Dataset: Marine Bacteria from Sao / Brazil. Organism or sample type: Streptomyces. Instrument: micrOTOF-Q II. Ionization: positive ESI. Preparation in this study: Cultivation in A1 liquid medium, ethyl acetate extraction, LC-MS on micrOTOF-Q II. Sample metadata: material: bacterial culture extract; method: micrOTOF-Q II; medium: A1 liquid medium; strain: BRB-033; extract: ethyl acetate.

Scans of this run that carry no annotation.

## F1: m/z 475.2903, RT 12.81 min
            m/z  norm. int. (%)
===============================
        99.0793               3
       109.1046               4
       275.1880               4
       277.0877               4
       277.2143              49
       278.2209               4
       295.2233             100
       296.2310              22
       313.2440              12
       314.2426               4
       315.2101               7
       371.0970               4
       396.2793               5
       397.2848               8
       398.2753               4
       403.2153               4
       414.2924              25
       414.4430               4
       416.6644               3
       424.2878               5
       442.2972              22
       455.1795               4
       456.2625               4
       457.1255              10
       459.2388               4
       460.3049              18
       473.1955               5
       473.3165               5

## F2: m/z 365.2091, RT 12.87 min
            m/z  norm. int. (%)
===============================
       103.0493              13
       106.0753              15
       119.0470              12
       120.0447              16
       122.0536               9
       133.0555              10
       179.0732              12
       264.1581              11
       270.0933              12
       277.2116              19
       283.1742              12
       290.0944              13
       295.2162              22
       308.0996              12
       309.1607              15
       317.1336              15
       318.0945              19
       319.1612              14
       320.1332              28
       321.1533              12
       328.1417              13
       330.2078              22
       346.0846              42
       347.1754              34
       348.1114              12
       349.2555              10
       363.1852              29
       365.2052             100

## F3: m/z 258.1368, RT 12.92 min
            m/z  norm. int. (%)
===============================
        90.0159             100
        91.0423              57
        92.0615              14
        95.0468              20
       101.0292              18
       103.0584              60
       104.0427              14
       105.0608              45
       107.0874              19
       108.9181              11
       109.0666              36
       111.0428              30
       111.1082              22
       112.9881               9
       119.0794              22
       120.0449              14
       121.0626              91
       123.1119              23
       125.0638              33
       126.0892              77
       128.0555              19
       131.8716              10
       139.8726              14
       151.0676              32
       154.0853              12
       172.0907              67
       173.1098              20
       241.1039              19

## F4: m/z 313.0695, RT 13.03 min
            m/z  norm. int. (%)
===============================
        91.0485               7
        95.0772               4
       100.0592               2
       105.0749               3
       107.0799               2
       113.0392               2
       116.0475               4
       117.0814               3
       121.0258               2
       122.1245               2
       123.0181               2
       131.8260               2
       135.0501               2
       155.0553               2
       171.0431               2
       253.0928               2
       255.0548               2
       269.0457               6
       270.0525               3
       277.2142               4
       281.1808               2
       285.1637               3
       295.2242               2
       297.0738               3
       297.1904               3
       298.0491              32
       299.0482               8
       313.0720             100

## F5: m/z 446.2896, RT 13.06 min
            m/z  norm. int. (%)
===============================
        91.0458              29
        92.8963              14
        97.0604              27
       126.0478              16
       279.1013              27
       279.2156              16
       296.0948              16
       317.0569              15
       334.2148              15
       335.2318             100
       336.2223              17
       351.2220              21
       369.2439              17
       371.2327              22
       373.1281              14
       383.3793              15
       392.2674              17
       397.3252              17
       398.2981              22
       401.1042              22
       410.2610              53
       411.1725              17
       411.2689              15
       427.2618              19
       428.1300              32
       428.2835              43
       429.2740              40
       444.3470              98

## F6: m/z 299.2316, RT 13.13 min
            m/z  norm. int. (%)
===============================
        86.0868              33
        91.0528              28
        92.0453              28
        98.1096              21
        99.0409              17
       103.0493              65
       107.0488              28
       109.0045              20
       109.1098              23
       111.0470              31
       115.0540              33
       118.0723              29
       119.0811              44
       120.0565              31
       123.0525              21
       135.0844              28
       144.0911              33
       182.0779              17
       263.1666              26
       265.1980              19
       267.0927              31
       280.1439              22
       281.0915              62
       282.1048              26
       283.2381              19
       284.1054             100
       284.2275              17
       289.0255              19

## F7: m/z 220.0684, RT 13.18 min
            m/z  norm. int. (%)
===============================
        90.9370               8
        91.0402              33
        93.0625              23
        94.0566              21
       100.0286              24
       102.0394              26
       105.0642              20
       106.0642              26
       107.0578              22
       108.0473              26
       110.9852              23
       112.0262               8
       113.0201              11
       115.0509              28
       119.0520              21
       120.0377              20
       121.0730             100
       127.0429              23
       131.0497              24
       145.0429              25
       146.0395              32
       148.0340              42
       149.1064              16
       181.1061              17

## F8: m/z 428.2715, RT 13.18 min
            m/z  norm. int. (%)
===============================
       100.8781               5
       103.0621               6
       105.0317              13
       105.0646              10
       107.0800               8
       111.0041               5
       118.0657               5
       150.1290               7
       151.0924               5
       155.0877               5
       278.1073               6
       280.1430              14
       297.1339               6
       329.2148               5
       349.1300               5
       354.2495               8
       355.2461               7
       357.2436               5
       358.1013               6
       368.2040               6
       384.2719              12
       391.3097               7
       396.3286               7
       398.1761               5
       412.1339               5
       412.3152              12
       426.2973              24
       428.2696             100

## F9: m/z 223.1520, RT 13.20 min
            m/z  norm. int. (%)
===============================
        91.0529               4
        92.0432               7
        93.0555              19
        94.0618              34
        95.0640               8
        96.0170               4
       103.0456               4
       104.0479              14
       106.0673               5
       107.0611              25
       108.0771              11
       109.0735              10
       110.0828               4
       118.0604               9
       119.0543              14
       120.0676               6
       121.0730             100
       121.9261               4
       122.0781              32
       126.1452               4
       128.0615               4
       130.0654               4
       132.0685               4
       133.0684               4
       135.0904              17
       145.0974               4
       181.1015               6
       195.1037               4

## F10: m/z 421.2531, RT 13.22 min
            m/z  norm. int. (%)
===============================
       107.0818              42
       109.0991              44
       120.0794              39
       143.0797              33
       299.2304              51
       303.1907              40
       316.1178              31
       321.2188              34
       331.2090              46
       337.2115              32
       339.2253              42
       347.2156              44
       349.2177              77
       351.2351              36
       360.1794              31
       367.2335              60
       368.2301              31
       369.2363             100
       370.2381              35
       385.2213              96
       386.1670              30
       386.2469              36
       387.2550              93
       389.2731              49
       394.1581              34
       403.0930              32
       403.2237              31
       419.2367              36

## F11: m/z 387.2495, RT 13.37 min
            m/z  norm. int. (%)
===============================
        91.0505              56
       105.0709              46
       119.0758              33
       120.0462              24
       134.0779              28
       141.1161              24
       186.1399              24
       282.1344              28
       283.1407              24
       301.0151              26
       306.1969              22
       311.2062              30
       312.1815              27
       315.1265              26
       317.2056              47
       328.1098              26
       333.2011              31
       335.2194              25
       341.2670              34
       351.1198              24
       351.2387              67
       353.2360              64
       354.1903              29
       369.2318              74
       370.2501              32
       371.2342             100
       372.2013              63
       385.6752              26

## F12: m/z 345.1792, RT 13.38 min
            m/z  norm. int. (%)
===============================
        91.0500              14
        92.0518               4
        93.0676              11
        95.0834              12
       105.0708              11
       107.0896               8
       109.0980               5
       115.0707               4
       117.0686               6
       121.0986               7
       124.1110               3
       133.1037               5
       151.1257               4
       257.1899               4
       273.1903               4
       274.1884               4
       275.2003             100
       276.2018              16
       284.1311               4
       291.1990               8
       293.2113              81
       294.2153              11
       298.1080               5
       302.1466               3
       310.2180               5
       311.2193              37
       312.2246               6
       345.1747               5
